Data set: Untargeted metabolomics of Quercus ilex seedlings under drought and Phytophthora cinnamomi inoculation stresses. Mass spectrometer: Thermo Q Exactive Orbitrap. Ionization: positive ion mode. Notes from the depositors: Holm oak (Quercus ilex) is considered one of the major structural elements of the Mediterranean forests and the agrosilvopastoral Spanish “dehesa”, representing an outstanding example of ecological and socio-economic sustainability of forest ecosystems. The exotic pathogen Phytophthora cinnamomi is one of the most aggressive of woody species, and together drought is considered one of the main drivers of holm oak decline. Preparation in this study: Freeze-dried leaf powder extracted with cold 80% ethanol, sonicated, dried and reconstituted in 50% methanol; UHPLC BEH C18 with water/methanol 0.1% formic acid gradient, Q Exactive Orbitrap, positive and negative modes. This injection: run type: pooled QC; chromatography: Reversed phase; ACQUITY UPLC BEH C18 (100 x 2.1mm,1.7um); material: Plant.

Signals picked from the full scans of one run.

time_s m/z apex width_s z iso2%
12 98.984 2.9e7 1 - -
21 141.958 1.9e7 23 1 15
22 132.958 1.9e7 22 1 -
22 150.969 1.7e7 22 1 1
23 149.002 1.7e7 2 - -
23 125.039 1.7e7 3 - -
23 111.023 1.4e7 3 - -
23 119.019 8.7e8 1 - -
23 133.034 5.4e8 1 - -
23 84.959 3.0e7 1 - -
23 139.027 1.4e7 1 - -
23 105.003 4.7e8 1 - -
23 86.993 1.9e8 1 - -
24 125.986 3.0e7 1 1 -
24 146.030 2.1e7 3 1 14
24 143.997 1.5e7 2 - -
24 128.019 3.4e8 2 1 14
24 110.009 1.6e8 2 1 14
24 102.009 9.0e7 2 1 2
24 129.020 4.4e7 2 1 3
24 114.987 3.9e7 2 1 3
24 216.950 3.8e7 2 1 16
24 143.035 3.4e7 2 1 5
24 130.965 3.2e7 2 - -
24 133.999 2.1e7 2 1 10
24 131.961 2.0e7 2 - -
24 111.009 1.9e7 2 1 11
24 241.999 1.7e7 2 1 37
24 156.014 1.6e7 2 1 55
25 119.019 1.9e9 2 1 15
25 133.034 1.2e9 2 1 15
25 105.003 7.5e8 2 1 16
25 86.993 3.0e8 2 1 15
25 142.035 2.7e8 2 1 14
25 232.999 2.6e8 2 1 28
25 120.020 2.5e8 2 1 3
25 147.014 2.3e8 2 1 22
25 137.029 2.0e8 2 1 16
25 218.983 1.9e8 2 1 26
25 116.986 1.6e8 2 1 1
